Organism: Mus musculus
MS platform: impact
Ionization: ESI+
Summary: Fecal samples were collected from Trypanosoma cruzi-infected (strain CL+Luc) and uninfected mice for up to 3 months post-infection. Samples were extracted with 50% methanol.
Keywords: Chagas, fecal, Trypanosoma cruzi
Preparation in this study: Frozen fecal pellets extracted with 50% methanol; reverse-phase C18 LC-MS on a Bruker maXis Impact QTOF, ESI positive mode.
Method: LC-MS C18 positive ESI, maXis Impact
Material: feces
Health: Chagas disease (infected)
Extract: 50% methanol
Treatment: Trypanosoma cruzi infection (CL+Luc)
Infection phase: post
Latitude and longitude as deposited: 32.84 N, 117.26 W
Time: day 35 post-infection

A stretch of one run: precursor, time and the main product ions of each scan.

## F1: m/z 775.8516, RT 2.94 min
strong (>30%): 317.137 299.126
medium (5-30%): 693.989 556.262 555.759 478.255 371.198 318.142 300.130 281.117 276.121 240.093 239.107 222.079 221.096 196.101 195.079 181.053 171.070 143.075 135.049 97.071

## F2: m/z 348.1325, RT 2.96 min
strong (>30%): 348.132 330.122 244.112 132.049
medium (5-30%): 331.125 329.116 328.009 303.183 300.014 249.135 248.143 245.115 188.098 176.074 162.059 146.066 134.062 133.054 129.107 105.063 84.086
weak (<5%): 216.117

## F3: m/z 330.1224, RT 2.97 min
strong (>30%): 330.122 244.112 132.049
medium (5-30%): 313.097 282.031 216.117 173.132 137.052 133.054 120.085 105.063
weak (<5%): 264.022 245.113 162.060 146.066 137.029 134.062 123.048 116.077 104.054 84.086 70.072

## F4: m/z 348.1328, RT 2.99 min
strong (>30%): 348.132 330.123 244.112 132.049
medium (5-30%): 331.125 328.013 313.096 248.142 245.114 216.117 176.074 133.054 129.107 105.063
weak (<5%): 300.013 260.104 249.129 188.096 162.059 155.085 150.061 146.065

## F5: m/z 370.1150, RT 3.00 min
strong (>30%): 351.212 350.211 179.122
medium (5-30%): 370.115 368.239 367.234 352.217 309.198 308.199 305.208 304.206 263.196 262.194 194.099 180.126 176.086 162.060 137.075 130.091 126.096 110.076 84.086

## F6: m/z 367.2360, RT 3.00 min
strong (>30%): 367.236 350.210 330.122 179.122
medium (5-30%): 351.214 349.225 348.133 325.227 308.200 304.206 263.186 262.193 244.112 180.123 178.115 172.102 151.127 137.075 132.049 130.091 121.070 84.086

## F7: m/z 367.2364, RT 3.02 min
strong (>30%): 367.236 350.211 330.122 179.122
medium (5-30%): 351.216 349.137 348.134 331.127 308.201 304.203 281.153 263.179 263.104 262.196 246.116 233.094 182.086 180.126 132.049 130.090 121.070 84.087

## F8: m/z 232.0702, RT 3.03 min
strong (>30%): 220.032 158.100 146.064 143.078
medium (5-30%): 230.012 222.048 214.091 202.023 184.100 184.014 169.088 168.085 162.061 159.106 157.093 156.088 154.068 147.068 144.081 132.048 130.068 128.053

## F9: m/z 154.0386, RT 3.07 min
strong (>30%): 146.065 128.054
medium (5-30%): 145.056 143.037 132.047 130.069 129.058 118.070 117.060 116.055 104.057

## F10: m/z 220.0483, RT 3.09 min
strong (>30%): 202.022 146.064 128.055
medium (5-30%): 204.041 203.024 184.010 174.989 162.059 147.065 132.049 130.070 129.055 120.085 118.070 107.054
weak (<5%): 217.036 174.027 122.066

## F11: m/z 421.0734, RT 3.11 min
strong (>30%): 266.037 248.027
medium (5-30%): 421.074 339.229 284.047 276.197 267.040 249.029 240.057 238.040 230.015 222.047 220.032 204.037 202.021 186.026 146.063
weak (<5%): 321.220 257.034 230.048 162.059 110.076

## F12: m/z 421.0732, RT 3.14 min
strong (>30%): 339.230 276.199 266.036 248.027 230.015
medium (5-30%): 421.070 344.117 340.228 321.220 284.049 275.214 267.040 258.190 240.057 238.041 222.047 220.032 204.036 186.028 162.058 146.063 130.093

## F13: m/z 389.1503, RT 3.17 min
strong (>30%): 387.158
medium (5-30%): 369.149 343.133 301.121 285.095 257.096 216.089
weak (<5%): 344.136 313.082 300.109 267.091 249.078 246.104 244.083 240.094 201.127 175.077 149.026 144.107 124.078 116.076 84.089

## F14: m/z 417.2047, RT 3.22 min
strong (>30%): 163.043 149.064
medium (5-30%): 415.229 414.223 369.227 368.216 269.071 169.137 167.076 164.046 162.059 156.079 150.069 143.121 137.065 135.051 129.107 123.047 122.073 116.078 110.076 107.052

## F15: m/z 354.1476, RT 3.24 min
strong (>30%): 293.130 281.131 275.120 249.106 225.091 163.090 152.075 150.059 134.065 130.069
medium (5-30%): 292.148 280.124 279.116 267.117 263.123 207.081 159.097 153.078 146.063 136.079 124.078 122.065

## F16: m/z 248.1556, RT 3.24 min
strong (>30%): 225.094 155.122
medium (5-30%): 226.099 211.078 210.072 207.084 182.075 179.091 163.043 141.073 131.054 123.050 120.062 119.054 113.076 112.117 107.054 104.067 103.059 91.060 84.087
weak (<5%): 212.181

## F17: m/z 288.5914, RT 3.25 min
strong (>30%): 257.037 239.025 221.016 206.121 107.054
medium (5-30%): 277.194 276.972 258.960 256.054 240.029 238.042 237.011 223.150 220.031 215.075 207.124 203.005 197.017 179.006 149.065 84.087 72.087

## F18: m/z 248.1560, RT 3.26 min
strong (>30%): 225.095 155.122
medium (5-30%): 226.096 223.031 211.076 210.070 207.084 205.023 182.077 181.070 179.087 156.126 131.053 120.062 119.054 113.076 112.116 107.054 104.067 103.059 91.059 84.086

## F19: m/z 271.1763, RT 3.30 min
strong (>30%): 223.032 191.075 155.122 150.071 121.070 112.117 107.054
medium (5-30%): 241.042 211.038 209.044 206.121 205.021 187.038 169.029 165.095 163.079 151.077 149.065 135.048 129.143 113.076 84.086

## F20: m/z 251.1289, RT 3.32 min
strong (>30%): 241.042 223.031 205.021 187.009
medium (5-30%): 234.956 224.035 209.043 206.024 197.051 195.037 187.032 177.028 169.026 161.030 155.121 151.011 137.111 132.999 120.085 107.054 91.059 84.086

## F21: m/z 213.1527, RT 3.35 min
strong (>30%): 135.122
medium (5-30%): 149.136 136.125 133.105 107.090 105.050 97.071 93.075 91.059 79.060
weak (<5%): 177.131 153.133 151.118 139.079 131.091 125.067 111.086 105.075 95.091 84.965 83.056 81.076

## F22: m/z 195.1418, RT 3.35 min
strong (>30%): 135.121 93.075
medium (5-30%): 136.124 135.047 134.108 133.105 129.059 107.091 107.055 105.076 105.049 95.052 91.060 83.055 79.060
weak (<5%): 174.991 147.066 119.066 103.062 97.071 77.042

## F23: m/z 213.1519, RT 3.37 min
strong (>30%): 135.122
medium (5-30%): 149.138 136.125 133.105 107.091 105.050 93.075 91.060 79.060
weak (<5%): 177.131 159.122 151.114 121.069 119.065 111.085 107.055 105.073 97.071 95.054 94.079 83.056 81.077

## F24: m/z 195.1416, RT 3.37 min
strong (>30%): 135.121 93.075
medium (5-30%): 156.977 147.070 135.049 133.107 115.059 107.090 107.055 105.076 105.050 95.089 95.054 91.060 83.055 81.076 79.059
weak (<5%): 174.991 151.012 149.137 136.125 77.046

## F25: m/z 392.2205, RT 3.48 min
strong (>30%): 199.148 171.154 98.102
medium (5-30%): 319.174 200.150 183.117 181.137 166.091 155.122 142.128 132.085 120.085 88.081 86.102
weak (<5%): 320.176 227.142 136.079 131.089 127.128 113.076 99.104 86.065

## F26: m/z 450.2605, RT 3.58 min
strong (>30%): 239.179 146.086 100.081
medium (5-30%): 303.174 259.169 241.160 240.184 213.165 206.120 180.105 166.089 156.071 147.090 130.055 126.096 120.086 86.101
weak (<5%): 324.134 279.171 260.168 193.101 154.092

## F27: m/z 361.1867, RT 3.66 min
strong (>30%): 361.186 289.165
medium (5-30%): 338.915 303.181 290.167 289.088 273.093 263.081 229.067 223.079 190.053 180.105 174.069 162.060 151.048 149.062 124.081 121.108 110.075 107.052 86.101 84.086

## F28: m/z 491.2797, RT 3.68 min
strong (>30%): 199.149 145.065
medium (5-30%): 474.223 473.209 472.208 351.123 333.110 311.090 307.132 289.120 263.142 227.144 200.150 171.152 130.057 123.049 120.086 117.070 116.076 110.075 98.102 86.102

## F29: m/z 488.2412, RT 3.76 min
strong (>30%): 166.054
medium (5-30%): 488.240 295.169 170.121 167.058 138.059 126.060 122.065 120.085 108.050
weak (<5%): 381.112 341.171 296.171 251.141 199.150 180.107 166.091 148.044 145.065 120.048 109.056 86.101

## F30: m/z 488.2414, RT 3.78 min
strong (>30%): 166.054
medium (5-30%): 488.239 295.168 180.105 170.121 167.057 138.059 126.059 122.064 120.086 108.049
weak (<5%): 486.318 363.149 341.172 233.132 166.090 148.044 145.066 124.047 116.077 86.102 84.086

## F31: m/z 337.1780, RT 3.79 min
strong (>30%): 164.075
medium (5-30%): 182.085 165.078 136.080 124.081
weak (<5%): 180.103 172.032 166.085 163.117 137.085 122.064 120.087 96.085 84.087

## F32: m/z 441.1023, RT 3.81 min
strong (>30%): 317.152 299.141
medium (5-30%): 439.234 439.194 422.162 377.145 359.128 345.190 341.122 318.152 301.159 300.146 281.134 256.057 206.121 180.107 166.090 147.049 137.064 110.075
weak (<5%): 201.058 157.113

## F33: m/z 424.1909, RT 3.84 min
strong (>30%): 180.106
medium (5-30%): 303.174 254.074 236.061 181.110 124.080
weak (<5%): 422.237 421.312 409.220 379.152 377.139 359.134 343.136 335.056 304.176 292.229 272.086 255.081 218.051 138.098 125.084 120.086

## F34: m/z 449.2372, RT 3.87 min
strong (>30%): 449.238 377.217
medium (5-30%): 447.244 378.221 365.172 345.168 308.117 291.145 180.107 130.054 124.083 120.086
weak (<5%): 363.183 347.170 347.135 325.155 319.177 303.170 240.084 124.045 116.077 86.102

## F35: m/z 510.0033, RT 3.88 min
strong (>30%): 180.107
medium (5-30%): 508.246 507.273 425.134 379.127 366.170 361.142 328.111 303.174 293.105 286.079 231.070 210.100 184.076 181.113 177.059 166.091 156.082 149.064 120.085 110.074 86.104

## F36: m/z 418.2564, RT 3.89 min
strong (>30%): 259.169 180.106 132.106 100.080
medium (5-30%): 418.253 416.272 415.267 294.163 279.125 260.173 256.053 241.157 238.043 215.144 213.163 195.152 169.137 158.123 137.064 101.083 86.102 84.087

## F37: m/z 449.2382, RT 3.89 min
strong (>30%): 449.238 377.217 180.106
medium (5-30%): 447.282 447.241 378.218 365.173 351.185 347.136 313.136 308.113 303.177 240.089 206.124 196.081 176.085 144.086 137.062 124.080 120.086 110.077 70.071

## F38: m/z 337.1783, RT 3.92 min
strong (>30%): 164.075
medium (5-30%): 182.085 165.078 136.080 124.080
weak (<5%): 323.166 277.160 183.087 181.100 166.083 165.105 138.093 137.084 126.096 125.085 110.076 107.090 91.060 83.092

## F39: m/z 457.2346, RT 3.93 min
strong (>30%): 309.184 206.121
medium (5-30%): 310.186 292.158 291.171 207.125 180.104 149.064 144.106 143.122 126.096 107.054
weak (<5%): 303.177 303.135 293.162 145.108 136.045 134.063 130.089 127.097 121.069 98.064

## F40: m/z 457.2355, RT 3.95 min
strong (>30%): 309.183 206.121 180.108
medium (5-30%): 455.265 455.215 387.076 336.969 310.183 292.158 291.177 281.008 212.111 207.123 150.064 144.107 143.124 136.043 126.095 124.080 120.086 116.076 107.054

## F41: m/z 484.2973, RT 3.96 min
strong (>30%): 484.303 206.121 180.106 156.082
medium (5-30%): 482.288 466.294 439.304 438.297 436.280 384.216 359.163 336.231 319.210 318.220 281.006 277.196 181.108 110.076
weak (<5%): 440.312 338.209 337.234 276.129

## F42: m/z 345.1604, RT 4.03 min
strong (>30%): 273.171
medium (5-30%): 309.088 274.174 264.133 228.052 208.053 207.101 172.033 120.086
weak (<5%): 299.108 228.108 215.110 213.103 190.039 154.024 130.071 119.090 116.075 105.075 91.060 86.102 70.070

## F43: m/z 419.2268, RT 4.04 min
strong (>30%): 419.227 347.206
medium (5-30%): 348.211
weak (<5%): 417.280 417.186 416.268 383.336 361.231 349.212 292.231 289.165 259.165 258.172 257.051 256.055 246.042 240.162 180.105 167.074 121.107 120.087 84.088

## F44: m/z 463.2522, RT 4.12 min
strong (>30%): 463.253 391.231 156.081 150.062
medium (5-30%): 461.299 461.252 420.291 392.235 344.174 343.168 192.105 180.105 146.088 133.036 110.077 104.058
weak (<5%): 393.237 285.160 151.066 135.120 125.098 95.090

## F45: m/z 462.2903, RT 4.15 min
strong (>30%): 391.232 150.063 133.037
medium (5-30%): 459.285 420.283 392.234 192.105 180.106 166.093 156.083 146.101 125.099 110.077 104.058
weak (<5%): 393.232 333.186 157.104 137.063 130.091 109.106 107.090 97.105

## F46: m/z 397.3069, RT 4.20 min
strong (>30%): 395.243
medium (5-30%): 397.308 395.195 380.305 379.300 377.142 362.277 361.284 344.258 273.186 271.172 163.080 151.079 109.105 105.075 72.086
weak (<5%): 377.233 359.272 342.246 243.178 147.085 121.107

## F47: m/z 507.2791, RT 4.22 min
strong (>30%): 507.279 435.259
medium (5-30%): 505.319 481.255 436.261 180.105
weak (<5%): 505.275 505.192 500.270 499.253 483.191 383.175 382.260 351.183 203.145 182.085 156.079 145.107 137.064 133.103 120.086 86.103

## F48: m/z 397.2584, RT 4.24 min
strong (>30%): 397.259 395.244
medium (5-30%): 379.297 377.287 361.288 359.270 344.258 342.250 271.172 267.093 215.109 201.096 200.087 189.095 175.080 147.085 145.070
weak (<5%): 379.248 227.060 189.116 125.101 109.107

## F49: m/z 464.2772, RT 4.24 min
strong (>30%): 187.148 156.081 110.077
medium (5-30%): 461.295 422.302 420.282 391.232 357.111 344.174 343.170 339.102 215.141 188.152 180.106 150.062 142.127 133.037 120.086 119.092 104.059 97.070 86.102

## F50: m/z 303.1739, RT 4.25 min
strong (>30%): 180.106
medium (5-30%): 185.136 181.115 146.065 138.096 131.088 124.081 123.050 121.095 120.087 110.078 107.091 105.075 81.076
weak (<5%): 237.165 187.038 171.122 159.119 145.104 119.090 107.053 95.094

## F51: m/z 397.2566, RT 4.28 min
strong (>30%): 397.257 395.242
medium (5-30%): 379.247 377.281 377.232 342.245 271.174 243.179 201.095 175.079 159.082 147.086 129.075
weak (<5%): 362.276 361.287 180.107 175.113 173.102 171.102 124.080 121.105 83.093

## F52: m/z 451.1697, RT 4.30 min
strong (>30%): 156.081 110.076
medium (5-30%): 449.263 449.214 448.229 435.283 389.281 377.195 351.184 325.151 324.151 295.230 288.201 247.090 229.078 180.107 163.114 146.085 142.030 121.108 107.090 84.085

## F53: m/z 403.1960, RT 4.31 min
strong (>30%): 403.196 331.176
medium (5-30%): 401.289 345.190 332.179 273.171 213.167 180.105 124.079 109.107
weak (<5%): 375.188 357.165 339.155 184.080 175.111 168.105 166.091 161.064 131.090 125.064 95.094 93.071

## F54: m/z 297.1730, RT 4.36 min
strong (>30%): 285.163 211.127 164.074 136.080 124.079
medium (5-30%): 286.167 284.156 283.147 281.084 271.146 270.138 269.132 226.149 225.143 212.133 180.106 166.090 126.095 125.088 110.064 96.086 83.091

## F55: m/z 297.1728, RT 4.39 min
strong (>30%): 285.163 211.127 125.088 124.080
medium (5-30%): 286.163 284.153 283.147 281.082 271.148 270.137 269.129 239.160 226.148 225.144 212.134 180.105 166.092 164.074 136.081 126.096 110.066 83.091

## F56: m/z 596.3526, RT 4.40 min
strong (>30%): 593.334 470.266 345.180 344.175 343.168
medium (5-30%): 596.353 594.337 471.270 469.257 468.251 346.184
weak (<5%): 472.273 285.162 271.147 180.106 166.090 126.096

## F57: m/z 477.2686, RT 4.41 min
strong (>30%): 477.268 405.249
medium (5-30%): 475.261 451.172 433.162 406.250 399.127 387.209 370.202 369.199 352.188 351.185 333.174 247.087 180.104
weak (<5%): 475.232 407.252 343.164 334.179 273.104 229.079 156.077

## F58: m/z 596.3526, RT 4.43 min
strong (>30%): 593.335 470.266 345.181 344.175 343.168
medium (5-30%): 596.354 594.338 471.270 469.257 468.251 346.184
weak (<5%): 472.272 285.163 271.148 180.106 166.091 126.096

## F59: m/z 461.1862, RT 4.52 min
strong (>30%): 461.187 459.278
medium (5-30%): 459.241 418.271 393.667 393.161 384.155 373.152 372.158 364.139 343.170 304.194 286.182 255.138 228.052 180.104 152.064 137.065 136.066 133.104 130.055 120.084

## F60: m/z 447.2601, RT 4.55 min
strong (>30%): 447.259 375.238
medium (5-30%): 445.257 376.240 351.185 253.195 140.112 134.032 124.080 110.077
weak (<5%): 406.312 377.248 369.196 287.166 279.237 223.138 159.122 156.082 150.064 136.064 135.122 95.091

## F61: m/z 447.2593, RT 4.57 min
strong (>30%): 447.259 375.237
medium (5-30%): 445.262 376.241 156.081 140.112 124.080
weak (<5%): 406.310 377.241 369.197 351.185 317.197 293.215 253.196 223.136 150.063 147.122 137.066 136.067 134.032 121.107 110.076

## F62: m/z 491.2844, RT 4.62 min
strong (>30%): 491.284 419.263
medium (5-30%): 420.266 369.197 351.188 180.106
weak (<5%): 489.321 421.271 387.207 370.199 369.143 367.180 349.175 333.177 312.195 287.170 258.188 247.087 245.155 229.077 149.100 133.106

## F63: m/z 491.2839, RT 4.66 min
strong (>30%): 491.284 419.264
medium (5-30%): 420.267 369.197 369.147 368.138 367.131 351.187 323.143 287.167 204.068 180.106 146.065
weak (<5%): 489.318 412.285 370.149 304.196 303.174 258.190 245.156 190.054 149.101
